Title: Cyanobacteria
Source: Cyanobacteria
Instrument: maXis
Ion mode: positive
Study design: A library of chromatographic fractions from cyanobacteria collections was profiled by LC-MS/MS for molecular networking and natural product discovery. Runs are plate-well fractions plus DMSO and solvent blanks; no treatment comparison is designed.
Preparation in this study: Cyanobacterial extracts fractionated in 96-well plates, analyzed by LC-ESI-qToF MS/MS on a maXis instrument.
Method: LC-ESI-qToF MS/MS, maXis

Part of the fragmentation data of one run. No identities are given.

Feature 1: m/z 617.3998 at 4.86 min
(149.094 8),
(203.070 11),
(229.079 7),
(243.098 43),
(309.202 44),
(311.133 8),
(313.176 15),
(331.187 100),
(332.189 21),
(333.190 7)

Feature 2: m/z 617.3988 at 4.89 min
(203.069 34),
(204.071 13),
(207.098 13),
(229.080 13),
(243.098 17),
(309.203 34),
(310.205 22),
(331.186 100),
(332.191 27),
(333.201 11)

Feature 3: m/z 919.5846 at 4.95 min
(207.033 37),
(211.060 72),
(223.068 43),
(229.074 36),
(307.156 100),
(325.165 58),
(329.142 58),
(331.155 52),
(615.339 38),
(789.992 50)

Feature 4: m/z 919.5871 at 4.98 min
(167.022 47),
(211.060 66),
(247.099 45),
(286.113 44),
(308.179 46),
(329.140 71),
(331.154 49),
(347.154 100),
(392.222 44),
(789.976 52)

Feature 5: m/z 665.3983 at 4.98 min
(251.103 12),
(311.159 18),
(331.188 36),
(357.203 79),
(358.205 29),
(359.218 100),
(360.223 34),
(361.174 10),
(379.185 36),
(489.291 10)

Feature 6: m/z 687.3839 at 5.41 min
(191.066 9),
(231.100 11),
(337.146 6),
(339.192 9),
(355.187 9),
(357.203 100),
(358.209 22),
(361.172 7),
(380.185 13),
(401.229 8)

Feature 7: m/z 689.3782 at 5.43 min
(191.068 27),
(213.132 7),
(231.097 21),
(313.179 10),
(355.168 9),
(357.203 100),
(358.206 38),
(359.211 9),
(373.167 8),
(401.239 11)

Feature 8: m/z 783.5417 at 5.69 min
(207.096 28),
(247.126 38),
(248.134 11),
(317.207 15),
(318.214 20),
(335.217 100),
(336.221 16),
(357.198 11),
(403.241 16),
(471.309 36)

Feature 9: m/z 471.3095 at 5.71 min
(147.110 10),
(345.200 12),
(412.304 9),
(414.262 12),
(432.311 16),
(439.286 25),
(440.277 11),
(453.296 14),
(454.299 15),
(471.309 100)

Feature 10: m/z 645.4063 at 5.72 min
(195.107 6),
(207.099 41),
(247.131 16),
(265.138 6),
(317.207 21),
(318.213 9),
(333.172 6),
(335.218 100),
(336.221 28),
(337.224 6)

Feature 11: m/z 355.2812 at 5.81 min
(117.069 12),
(159.113 18),
(185.093 11),
(205.097 11),
(230.127 33),
(247.125 20),
(268.144 13),
(271.131 14),
(289.110 11),
(355.283 100)

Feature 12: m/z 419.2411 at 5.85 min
(179.064 20),
(217.083 40),
(219.097 100),
(247.128 17),
(263.091 11),
(273.144 28),
(331.148 11),
(343.222 11),
(383.218 16),
(419.238 32)

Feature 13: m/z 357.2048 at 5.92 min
(151.144 1),
(158.973 1),
(165.076 1),
(215.101 1),
(217.076 1),
(241.120 1),
(271.129 2),
(355.189 4),
(355.285 7),
(357.203 100)

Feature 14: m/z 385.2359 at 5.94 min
(92.053 10),
(129.071 9),
(167.138 9),
(220.163 12),
(281.146 10),
(301.102 15),
(349.232 9),
(383.216 28),
(383.415 10),
(385.233 100)

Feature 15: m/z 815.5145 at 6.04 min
(226.951 10),
(356.187 10),
(392.163 10),
(401.234 13),
(419.230 15),
(421.234 9),
(473.444 10),
(495.230 10),
(812.580 11),
(815.508 100)

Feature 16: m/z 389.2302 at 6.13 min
(157.029 12),
(201.119 13),
(273.141 12),
(301.140 100),
(302.142 29),
(372.227 13),
(373.228 12),
(386.238 10),
(387.248 16),
(389.230 73)

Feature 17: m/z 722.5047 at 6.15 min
(190.054 42),
(221.141 46),
(294.137 44),
(325.176 42),
(339.191 42),
(375.217 38),
(385.230 68),
(389.234 91),
(659.063 39),
(722.508 100)

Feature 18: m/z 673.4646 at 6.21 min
(191.065 32),
(235.130 18),
(245.112 12),
(337.232 62),
(338.233 18),
(341.212 18),
(357.175 13),
(359.215 100),
(360.223 22),
(361.233 27)

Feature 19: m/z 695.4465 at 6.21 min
(191.066 58),
(257.109 16),
(300.165 19),
(347.211 16),
(359.217 100),
(360.211 39),
(361.232 48),
(362.239 17),
(381.197 17),
(419.239 16)

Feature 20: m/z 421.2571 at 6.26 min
(220.107 9),
(221.113 100),
(222.116 19),
(233.115 8),
(247.128 9),
(275.159 34),
(291.118 16),
(333.163 12),
(419.184 9),
(421.251 29)

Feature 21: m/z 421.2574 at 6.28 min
(135.041 11),
(221.114 100),
(222.117 11),
(247.128 13),
(275.161 41),
(333.166 42),
(387.248 9),
(419.181 17),
(419.271 23),
(421.257 23)

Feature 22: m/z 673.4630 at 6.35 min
(177.123 15),
(192.110 17),
(233.113 15),
(337.234 100),
(338.235 24),
(343.223 22),
(359.215 95),
(360.218 19),
(361.233 86),
(362.236 22)

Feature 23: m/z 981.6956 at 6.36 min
(211.063 76),
(229.074 33),
(247.082 25),
(335.186 88),
(353.199 30),
(359.216 22),
(383.172 30),
(507.301 43),
(667.442 100),
(668.450 48)

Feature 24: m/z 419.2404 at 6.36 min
(221.114 100),
(247.129 28),
(291.117 26),
(315.155 35),
(333.163 69),
(337.235 36),
(343.223 21),
(385.236 25),
(401.223 22),
(403.357 22)

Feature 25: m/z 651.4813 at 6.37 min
(177.124 18),
(207.103 4),
(337.234 100),
(338.235 29),
(339.240 6)

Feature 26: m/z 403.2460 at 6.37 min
(221.110 11),
(249.109 12),
(274.155 23),
(275.154 11),
(276.170 26),
(277.140 14),
(303.235 11),
(359.228 17),
(401.227 29),
(403.245 100)

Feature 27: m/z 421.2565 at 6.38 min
(193.088 23),
(278.146 13),
(291.119 20),
(331.146 15),
(333.164 14),
(334.167 12),
(385.231 10),
(387.253 13),
(419.182 12),
(419.274 100)

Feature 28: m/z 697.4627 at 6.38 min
(151.035 34),
(233.112 65),
(343.150 18),
(343.222 29),
(359.217 62),
(360.217 22),
(361.233 100),
(362.237 38),
(383.213 23),
(385.236 17)

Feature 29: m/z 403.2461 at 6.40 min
(219.097 6),
(221.114 9),
(247.089 4),
(261.145 5),
(271.186 4),
(274.152 14),
(275.158 5),
(291.157 4),
(401.231 13),
(403.243 100)

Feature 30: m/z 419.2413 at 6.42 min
(155.109 25),
(219.097 100),
(234.126 21),
(275.122 21),
(291.118 48),
(293.134 22),
(337.234 55),
(338.234 30),
(385.233 65),
(386.241 34)

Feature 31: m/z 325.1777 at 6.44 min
(109.100 23),
(150.135 9),
(211.062 14),
(229.075 19),
(247.081 8),
(265.254 8),
(284.034 12),
(285.279 9),
(286.311 14),
(325.176 100)

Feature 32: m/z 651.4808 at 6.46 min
(207.098 35),
(208.102 5),
(337.234 100),
(338.236 18)

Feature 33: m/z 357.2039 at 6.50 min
(123.041 9),
(131.086 9),
(227.105 9),
(228.111 100),
(229.116 15),
(245.117 8),
(355.186 88),
(355.240 12),
(355.277 12),
(357.200 48)

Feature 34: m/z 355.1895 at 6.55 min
(123.040 6),
(135.076 4),
(227.104 8),
(228.112 71),
(229.114 9),
(245.113 7),
(355.188 100)

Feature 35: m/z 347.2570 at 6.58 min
(189.133 9),
(257.113 100),
(270.317 37),
(271.313 16),
(287.201 9),
(327.183 11),
(328.188 16),
(345.161 11),
(345.201 41),
(347.254 26)

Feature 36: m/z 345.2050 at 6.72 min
(109.026 25),
(175.108 73),
(176.076 17),
(205.083 47),
(217.082 45),
(287.205 16),
(304.225 19),
(327.193 25),
(343.222 85),
(345.203 100)

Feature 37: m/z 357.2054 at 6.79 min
(204.076 4),
(241.119 3),
(243.098 3),
(257.114 5),
(269.114 40),
(270.118 10),
(339.192 4),
(340.199 9),
(355.282 10),
(357.204 100)

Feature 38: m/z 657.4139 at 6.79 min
(241.115 11),
(269.114 80),
(270.116 16),
(335.218 12),
(339.188 17),
(343.221 40),
(344.227 18),
(357.199 18),
(654.428 16),
(657.409 100)

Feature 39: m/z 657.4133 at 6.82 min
(241.118 16),
(269.112 51),
(270.112 17),
(325.179 14),
(335.221 11),
(339.193 14),
(343.224 21),
(344.231 20),
(654.432 9),
(657.411 100)

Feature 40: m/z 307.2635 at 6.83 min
(106.069 29),
(143.073 28),
(161.098 28),
(163.006 30),
(163.113 31),
(216.197 30),
(221.148 49),
(305.156 100),
(305.212 70),
(307.260 43)

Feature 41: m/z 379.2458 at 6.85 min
(93.066 7),
(157.109 8),
(177.088 7),
(181.088 7),
(213.129 7),
(296.853 7),
(305.207 7),
(309.204 12),
(315.140 9),
(377.228 100)

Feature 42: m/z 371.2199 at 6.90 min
(137.058 43),
(138.063 10),
(203.185 10),
(223.144 7),
(277.179 100),
(278.182 25),
(323.220 28),
(324.220 13),
(369.239 25),
(371.217 11)

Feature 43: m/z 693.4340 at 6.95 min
(288.928 5),
(339.191 9),
(369.238 9),
(375.198 29),
(376.195 5),
(377.229 100),
(378.233 28)

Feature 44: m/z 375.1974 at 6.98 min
(119.106 9),
(149.093 9),
(155.117 10),
(162.067 9),
(192.960 9),
(329.193 9),
(330.125 10),
(338.196 10),
(338.699 10),
(375.196 100)

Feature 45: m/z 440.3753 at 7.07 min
(143.091 9),
(154.087 9),
(173.129 9),
(271.128 13),
(272.130 14),
(324.311 12),
(359.219 11),
(403.184 11),
(438.244 11),
(440.372 100)

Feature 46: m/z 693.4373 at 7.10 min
(245.116 20),
(271.131 67),
(341.209 19),
(345.201 18),
(357.199 24),
(358.209 14),
(359.217 100),
(360.223 38),
(369.243 19),
(693.430 13)

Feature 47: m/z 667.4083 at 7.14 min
(189.088 9),
(341.210 12),
(342.208 12),
(343.226 11),
(344.225 12),
(345.201 100),
(346.207 27),
(347.211 11),
(665.400 10),
(667.408 22)

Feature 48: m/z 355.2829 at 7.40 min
(130.074 24),
(145.096 24),
(177.165 25),
(215.177 26),
(231.089 28),
(243.105 25),
(251.108 26),
(288.924 25),
(339.188 24),
(355.282 100)

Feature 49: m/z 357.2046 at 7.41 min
(99.048 2),
(121.034 1),
(177.167 1),
(231.096 13),
(232.102 2),
(233.115 2),
(243.094 3),
(355.230 3),
(355.282 6),
(357.203 100)

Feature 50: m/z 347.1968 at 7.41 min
(129.088 8),
(157.100 10),
(169.099 16),
(189.132 8),
(213.166 8),
(221.113 14),
(247.171 12),
(327.233 12),
(345.240 13),
(347.194 100)

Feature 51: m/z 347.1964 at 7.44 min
(131.087 7),
(143.083 8),
(157.102 10),
(175.107 7),
(197.093 5),
(281.186 8),
(299.204 11),
(327.225 7),
(345.239 8),
(347.194 100)

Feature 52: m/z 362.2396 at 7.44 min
(123.042 11),
(175.109 19),
(192.111 43),
(221.114 14),
(222.110 17),
(233.113 100),
(234.115 20),
(303.230 12),
(343.221 14),
(362.239 20)

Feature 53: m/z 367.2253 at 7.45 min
(137.057 5),
(205.020 4),
(249.188 4),
(277.180 22),
(278.190 6),
(301.214 5),
(323.230 6),
(365.152 4),
(365.266 4),
(367.223 100)

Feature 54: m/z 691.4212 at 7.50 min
(257.114 55),
(258.116 9),
(357.203 100),
(358.206 29),
(359.208 5)

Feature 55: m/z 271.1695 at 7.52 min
(85.955 8),
(94.980 9),
(127.149 7),
(129.088 7),
(211.201 16),
(212.212 7),
(229.214 100),
(229.259 8),
(230.218 15),
(243.173 12)

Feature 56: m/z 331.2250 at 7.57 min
(127.149 6),
(183.104 6),
(216.115 6),
(243.213 6),
(265.160 6),
(267.211 10),
(271.200 6),
(273.173 8),
(329.244 13),
(331.223 100)

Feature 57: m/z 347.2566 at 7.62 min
(129.076 7),
(155.124 5),
(203.064 7),
(213.048 6),
(255.126 6),
(289.219 6),
(345.077 6),
(345.157 7),
(345.237 12),
(347.254 100)

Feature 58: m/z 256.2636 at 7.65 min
(102.091 6),
(133.060 5),
(179.976 5),
(211.109 5),
(220.878 6),
(227.176 5),
(234.024 6),
(235.125 6),
(241.237 8),
(256.262 100)

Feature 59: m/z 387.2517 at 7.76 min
(217.118 25),
(218.122 13),
(258.158 100),
(259.160 25),
(275.161 14),
(298.153 10),
(299.160 60),
(369.241 14),
(384.335 10),
(387.248 56)

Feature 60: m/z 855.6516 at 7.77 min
(202.163 5),
(245.201 5),
(399.322 7),
(423.271 5),
(439.317 100),
(439.819 28),
(440.321 44),
(440.815 5),
(441.320 12),
(647.481 12)

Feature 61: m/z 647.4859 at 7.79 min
(133.098 6),
(169.099 8),
(295.248 6),
(370.191 6),
(371.264 9),
(437.212 6),
(439.316 100),
(439.813 15),
(440.322 39),
(505.296 6)

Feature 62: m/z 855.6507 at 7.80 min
(226.945 5),
(399.329 7),
(439.317 100),
(439.815 20),
(440.319 27),
(441.323 8),
(447.207 4),
(457.331 5),
(517.253 4),
(647.985 7)

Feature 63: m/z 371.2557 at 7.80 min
(97.014 11),
(119.083 16),
(149.136 10),
(173.007 8),
(201.146 8),
(251.073 10),
(293.179 10),
(369.241 15),
(369.390 10),
(371.255 100)

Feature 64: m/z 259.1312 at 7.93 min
(66.012 29),
(110.104 32),
(135.118 30),
(147.118 32),
(179.101 28),
(213.106 29),
(257.099 100),
(257.145 28),
(257.241 29),
(257.299 38)

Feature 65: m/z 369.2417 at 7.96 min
(113.018 9),
(119.085 8),
(121.050 10),
(192.184 8),
(199.048 8),
(255.215 8),
(299.193 8),
(338.199 9),
(354.334 10),
(369.238 100)

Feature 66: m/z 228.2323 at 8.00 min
(94.866 2),
(115.971 2),
(119.078 2),
(128.945 2),
(145.927 10),
(185.102 2),
(186.953 3),
(209.159 2),
(210.220 2),
(228.231 100)

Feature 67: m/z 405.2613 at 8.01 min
(209.015 7),
(235.072 9),
(236.078 8),
(250.175 7),
(261.032 7),
(297.149 7),
(309.138 7),
(329.324 7),
(343.192 7),
(405.257 100)

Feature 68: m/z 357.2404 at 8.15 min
(137.097 4),
(240.055 5),
(287.193 8),
(288.929 4),
(305.179 4),
(326.160 5),
(355.196 6),
(355.283 28),
(355.320 5),
(357.240 100)

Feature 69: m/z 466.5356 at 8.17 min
(126.027 9),
(240.111 11),
(243.287 12),
(260.935 9),
(351.852 12),
(421.358 11),
(460.538 10),
(463.283 11),
(463.784 13),
(466.534 100)

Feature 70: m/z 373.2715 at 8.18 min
(141.085 11),
(159.822 8),
(161.038 10),
(195.117 8),
(288.921 9),
(329.154 8),
(331.176 9),
(335.160 13),
(371.276 9),
(373.270 100)

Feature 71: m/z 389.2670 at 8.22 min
(179.065 12),
(219.133 15),
(220.137 13),
(260.172 86),
(261.178 23),
(301.174 96),
(302.180 24),
(371.253 22),
(387.168 13),
(389.263 100)

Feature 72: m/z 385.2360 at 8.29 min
(111.081 2),
(177.165 2),
(220.142 7),
(261.144 6),
(325.212 10),
(371.246 2),
(382.367 18),
(383.368 9),
(383.414 5),
(385.233 100)

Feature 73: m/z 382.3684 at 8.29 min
(112.078 9),
(151.108 9),
(173.130 8),
(249.153 8),
(258.187 7),
(275.184 8),
(304.939 9),
(333.276 7),
(363.322 10),
(382.364 100)

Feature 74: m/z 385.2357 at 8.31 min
(131.086 3),
(198.125 3),
(261.145 4),
(325.212 11),
(326.218 3),
(327.718 3),
(367.294 3),
(382.366 16),
(383.364 9),
(385.232 100)

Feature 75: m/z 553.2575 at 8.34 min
(155.060 9),
(177.088 11),
(231.162 9),
(299.192 16),
(384.227 9),
(421.182 8),
(443.122 10),
(468.245 9),
(551.351 41),
(553.255 100)

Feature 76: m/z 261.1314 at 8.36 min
(121.107 9),
(180.947 7),
(192.073 7),
(202.084 10),
(217.158 8),
(223.162 7),
(259.084 18),
(259.111 11),
(259.279 11),
(261.130 100)

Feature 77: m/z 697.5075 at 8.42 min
(177.122 10),
(235.129 26),
(347.257 6),
(355.225 76),
(356.229 15),
(357.231 7),
(365.264 100),
(366.269 30)

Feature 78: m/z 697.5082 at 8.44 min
(235.130 31),
(236.133 7),
(355.227 78),
(356.228 22),
(357.220 5),
(365.265 100),
(366.268 20),
(367.275 7)

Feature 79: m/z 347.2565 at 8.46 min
(133.033 5),
(155.102 4),
(215.139 5),
(239.238 20),
(303.241 9),
(307.255 9),
(325.205 5),
(329.212 5),
(345.271 5),
(347.254 100)

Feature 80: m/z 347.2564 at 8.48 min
(175.139 4),
(212.755 4),
(239.239 4),
(247.034 4),
(285.216 4),
(301.816 4),
(333.236 4),
(345.161 4),
(345.234 5),
(347.255 100)

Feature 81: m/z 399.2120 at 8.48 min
(50.049 3),
(171.067 4),
(175.146 3),
(309.257 4),
(317.271 3),
(323.180 4),
(332.179 3),
(396.387 7),
(397.388 11),
(399.211 100)

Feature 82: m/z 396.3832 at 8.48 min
(130.160 22),
(149.059 23),
(226.160 25),
(231.101 28),
(279.193 23),
(281.306 22),
(311.231 22),
(332.216 22),
(393.220 32),
(396.379 100)

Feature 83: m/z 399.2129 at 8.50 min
(109.070 1),
(156.133 1),
(167.857 1),
(173.140 1),
(179.128 1),
(243.068 1),
(341.321 1),
(396.382 3),
(397.385 2),
(399.210 100)

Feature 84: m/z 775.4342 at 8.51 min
(173.067 7),
(210.085 6),
(373.107 7),
(399.211 100),
(400.214 36),
(401.206 14),
(402.218 7),
(430.915 6),
(772.489 6),
(773.504 6)

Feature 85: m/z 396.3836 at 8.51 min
(117.067 19),
(156.140 43),
(211.219 22),
(261.083 20),
(269.949 22),
(271.213 21),
(315.151 19),
(329.869 24),
(394.209 39),
(396.380 100)

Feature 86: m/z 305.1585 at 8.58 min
(101.002 6),
(115.077 6),
(129.075 7),
(133.118 8),
(161.098 8),
(185.071 8),
(216.862 6),
(288.170 7),
(303.149 12),
(305.155 100)

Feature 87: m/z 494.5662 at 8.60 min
(133.085 8),
(166.092 8),
(183.092 8),
(199.059 8),
(277.201 9),
(313.313 8),
(356.917 12),
(474.289 9),
(492.796 8),
(494.565 100)

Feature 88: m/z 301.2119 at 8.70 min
(117.071 9),
(157.101 8),
(228.197 8),
(237.165 9),
(239.179 10),
(255.171 11),
(257.245 10),
(258.250 39),
(259.249 11),
(301.208 100)

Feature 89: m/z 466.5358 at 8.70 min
(149.064 4),
(176.078 4),
(283.175 4),
(381.208 4),
(395.322 5),
(415.981 4),
(463.345 5),
(463.767 4),
(464.280 5),
(466.531 100)

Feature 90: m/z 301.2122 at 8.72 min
(145.102 7),
(159.115 4),
(187.108 5),
(215.177 9),
(240.241 11),
(257.188 11),
(257.246 21),
(258.249 44),
(259.252 8),
(301.210 100)

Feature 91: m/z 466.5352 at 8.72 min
(121.065 4),
(184.125 4),
(211.077 4),
(295.193 6),
(448.191 4),
(451.281 4),
(463.335 8),
(464.307 4),
(464.368 6),
(466.531 100)

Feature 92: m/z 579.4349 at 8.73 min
(203.143 4),
(205.108 4),
(209.037 4),
(225.116 4),
(231.104 4),
(301.209 76),
(302.215 19),
(568.375 4),
(577.360 7),
(579.431 100)

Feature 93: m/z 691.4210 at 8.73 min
(269.116 25),
(301.211 16),
(353.172 37),
(354.180 20),
(355.186 19),
(357.203 18),
(603.323 12),
(604.321 13),
(689.392 25),
(691.415 100)

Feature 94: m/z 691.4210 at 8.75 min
(269.120 27),
(327.156 23),
(353.171 39),
(354.174 14),
(379.184 16),
(387.241 15),
(603.331 17),
(689.406 23),
(689.445 20),
(691.416 100)

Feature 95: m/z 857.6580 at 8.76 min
(205.114 10),
(245.120 9),
(301.210 100),
(302.206 9),
(353.092 9),
(369.167 9),
(497.308 9),
(579.438 16),
(855.426 13),
(857.656 44)

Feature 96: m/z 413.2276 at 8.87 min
(133.097 9),
(141.954 10),
(191.002 9),
(197.138 10),
(339.240 12),
(342.201 10),
(353.231 9),
(366.361 9),
(411.308 25),
(413.226 100)

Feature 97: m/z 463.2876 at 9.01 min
(187.108 72),
(204.115 66),
(224.056 66),
(289.198 99),
(333.138 72),
(344.373 76),
(373.207 69),
(389.727 76),
(393.198 100),
(459.291 69)

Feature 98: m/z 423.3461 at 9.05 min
(149.091 6),
(175.061 7),
(195.122 7),
(269.090 7),
(333.243 7),
(365.359 7),
(421.193 6),
(421.283 10),
(421.329 8),
(423.343 100)

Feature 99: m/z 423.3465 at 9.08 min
(115.034 5),
(159.063 5),
(181.032 5),
(238.921 6),
(239.151 6),
(250.027 6),
(357.134 6),
(364.943 5),
(421.327 8),
(423.342 100)

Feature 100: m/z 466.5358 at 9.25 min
(127.034 2),
(208.175 2),
(214.257 1),
(265.966 1),
(350.207 2),
(383.197 2),
(406.376 2),
(423.226 1),
(464.291 2),
(466.534 100)
